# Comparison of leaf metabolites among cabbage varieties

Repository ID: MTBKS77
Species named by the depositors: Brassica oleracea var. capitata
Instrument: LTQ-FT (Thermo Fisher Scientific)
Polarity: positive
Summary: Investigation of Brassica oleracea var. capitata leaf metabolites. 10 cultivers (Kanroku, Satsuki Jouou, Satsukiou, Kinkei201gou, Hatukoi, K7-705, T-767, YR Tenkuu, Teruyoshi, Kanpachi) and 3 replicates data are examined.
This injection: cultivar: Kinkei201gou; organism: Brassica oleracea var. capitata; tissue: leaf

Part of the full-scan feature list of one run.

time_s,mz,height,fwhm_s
2909,996.605,2.0e4,16
2909,715.510,1.4e4,50
2909,1101.612,1.4e4,26
2909,345.282,1.0e4,16
2909,1425.043,8.1e3,12
2911,266.232,1.9e4,20
2911,377.046,1.1e4,30
2915,698.448,4.3e4,22
2915,1124.721,2.7e4,16
2915,551.425,1.4e4,24
2915,1101.632,1.4e4,32
2915,551.854,1.2e4,8
2915,419.311,1.2e4,20
2917,308.000,3.2e4,22
2917,266.232,1.9e4,23
2917,663.410,1.6e4,18
2917,745.501,1.1e4,54
2917,236.177,8.7e3,18
2917,872.530,6.9e3,25
2919,714.507,2.9e4,64
2919,327.271,2.4e4,16
2919,1119.768,1.1e4,28
2919,1146.755,8.6e3,35
2919,693.422,7.6e3,12
2919,738.546,7.6e3,8
2919,1123.794,7.3e3,12
2921,539.626,1.7e4,48
2921,1495.763,1.7e4,302
2921,952.578,1.6e4,18
2921,568.428,1.3e4,48
2921,1102.616,1.1e4,18
2921,723.459,1.1e4,10
2921,630.191,1.0e4,24
2921,1028.598,7.6e3,8
2923,537.149,1.5e4,31
2923,359.751,1.1e4,21
2923,871.553,7.7e3,12
2923,1427.059,6.8e3,10
2923,623.254,6.6e3,10
2925,1065.637,1.1e4,27
2925,419.304,1.0e4,36
2925,430.371,9.6e3,23
2927,623.286,2.6e4,28
2927,811.919,2.6e4,21
2927,376.021,2.1e4,44
2927,717.527,9.8e3,25
2927,1124.536,8.2e3,35
2929,601.425,4.5e4,31
2929,495.114,2.9e4,185
2929,345.282,1.4e4,51
2929,818.915,1.4e4,29
2929,609.238,8.9e3,112
2931,381.035,4.3e4,13
2931,617.420,1.4e4,23
2931,608.267,1.3e4,12
2933,377.038,2.4e4,33
2933,235.186,1.3e4,21
2933,810.437,9.8e3,60
2933,595.471,9.5e3,24
2933,1152.657,9.0e3,17
2933,540.928,6.4e3,21
2935,1060.511,1.0e4,15
2935,1220.779,8.8e3,19
2935,1140.700,7.9e3,34
2936,609.270,1.6e4,43
2936,1140.576,1.2e4,21
2936,740.522,1.1e4,37
2936,235.165,9.9e3,55
2938,716.554,9.1e3,9
2938,711.463,6.8e3,11
2940,266.232,1.7e4,13
2940,607.291,9.6e3,24
2940,726.327,9.2e3,73
2942,864.526,1.7e4,11
2942,641.271,1.1e4,34
2942,1139.694,1.0e4,19
2942,1014.793,9.1e3,28
2942,379.047,7.7e3,17
2942,628.171,7.2e3,55
2942,685.466,7.2e3,28
2944,1125.725,1.4e4,19
2944,1153.153,1.1e4,11
2944,1019.750,9.7e3,32
2944,309.004,6.6e3,9
2946,782.570,5.2e4,128
2946,630.191,1.1e4,85
2948,420.319,2.5e4,26
2948,1320.770,9.9e3,11
2949,712.500,2.8e4,54
2949,702.476,1.1e4,40
2949,1038.793,1.0e4,21
2951,1123.794,1.0e4,28
2951,1125.759,7.4e3,19
2953,327.271,2.4e4,19
2953,266.232,1.9e4,13
2953,1139.571,1.6e4,148
2953,611.264,9.7e3,11
2953,824.544,7.9e3,13
2955,703.214,8.8e3,26
2955,223.528,8.4e3,30
2957,629.194,1.9e4,28
2957,1039.796,8.6e3,22
2959,376.021,2.2e4,26
2959,327.271,2.1e4,15
2959,1138.847,8.8e3,29
2959,850.254,8.1e3,21
2961,378.018,1.8e4,28
2961,776.232,7.5e3,11
2963,409.274,1.3e4,9
2963,249.206,9.1e3,29
2964,1101.613,1.9e4,20
2964,266.232,1.6e4,9
2964,769.470,1.2e4,20
2966,403.222,1.8e4,13
2966,769.450,1.1e4,35
2968,425.215,2.9e4,9
2968,309.997,2.9e4,34
2970,419.315,4.8e4,34
2970,1123.716,4.8e4,72
2970,785.461,2.3e4,45
2972,709.452,9.4e3,17
2973,1083.688,5.0e4,221
2973,765.520,3.5e4,30
2973,1310.054,1.8e4,21
2973,1104.707,1.4e4,49
2973,311.995,1.2e4,60
2973,1083.612,9.9e3,14
2973,1126.621,6.8e3,18
2975,826.560,3.4e4,68
2975,599.409,2.2e4,37
2975,1023.784,1.4e4,110
2975,598.491,1.3e4,47
2975,1134.747,1.3e4,38
2975,1358.791,1.1e4,32
2977,585.441,3.2e4,34
2977,567.441,2.9e4,32
2977,818.562,1.3e4,23
2977,748.471,1.2e4,34
2977,379.048,8.0e3,41
2979,1218.777,3.4e4,58
2979,1184.168,2.9e4,52
2979,802.560,2.7e4,97
2979,599.503,1.5e4,30
2979,909.559,1.4e4,16
2979,1432.978,9.7e3,12
2979,1119.769,9.6e3,24
2980,586.432,1.7e4,37
2980,1311.056,1.6e4,16
2980,764.568,1.6e4,45
2980,1146.756,1.5e4,34
2980,1114.730,1.2e4,14
2980,748.527,1.2e4,21
2980,1494.949,1.2e4,16
2980,1062.510,1.1e4,34
2980,1334.050,1.1e4,10
2980,311.001,7.9e3,19
2982,627.482,4.1e4,34
2982,1021.767,3.8e4,30
2982,778.548,3.3e4,28
2982,585.472,2.6e4,32
2982,601.425,2.2e4,23
2982,729.494,2.2e4,28
2982,378.018,1.7e4,14
2982,307.227,1.6e4,25
2982,723.458,9.3e3,16
2982,1139.729,7.6e3,45
2984,1494.004,4.6e4,26
2984,1122.536,3.5e4,30
2984,1219.780,2.6e4,130
2984,376.021,2.2e4,23
2984,1101.633,2.1e4,56
2984,1041.781,1.8e4,37
2984,377.047,1.5e4,16
2984,1118.765,1.4e4,94
2984,1019.751,1.2e4,26
2984,585.483,9.4e3,34
2984,1118.796,8.9e3,40
2984,1102.782,7.7e3,10
2986,997.766,3.8e4,64
2986,1357.788,2.5e4,39
2986,764.464,1.3e4,30
2986,803.564,1.2e4,52
2986,1126.533,1.1e4,36
2986,607.293,9.0e3,21
2986,766.981,8.2e3,19
2986,709.452,7.9e3,70
2986,1124.505,6.5e3,14
2987,1183.666,2.6e4,49
2987,817.559,2.1e4,39
2987,806.543,1.6e4,30
2987,1114.846,1.3e4,41
2987,864.537,9.9e3,19
2989,309.998,2.5e4,22
2989,609.261,2.0e4,10
2989,779.550,1.7e4,41
2989,336.326,1.5e4,21
2989,831.574,1.4e4,30
2989,1042.784,1.4e4,43
2989,730.498,1.3e4,28
2989,1065.637,1.3e4,25
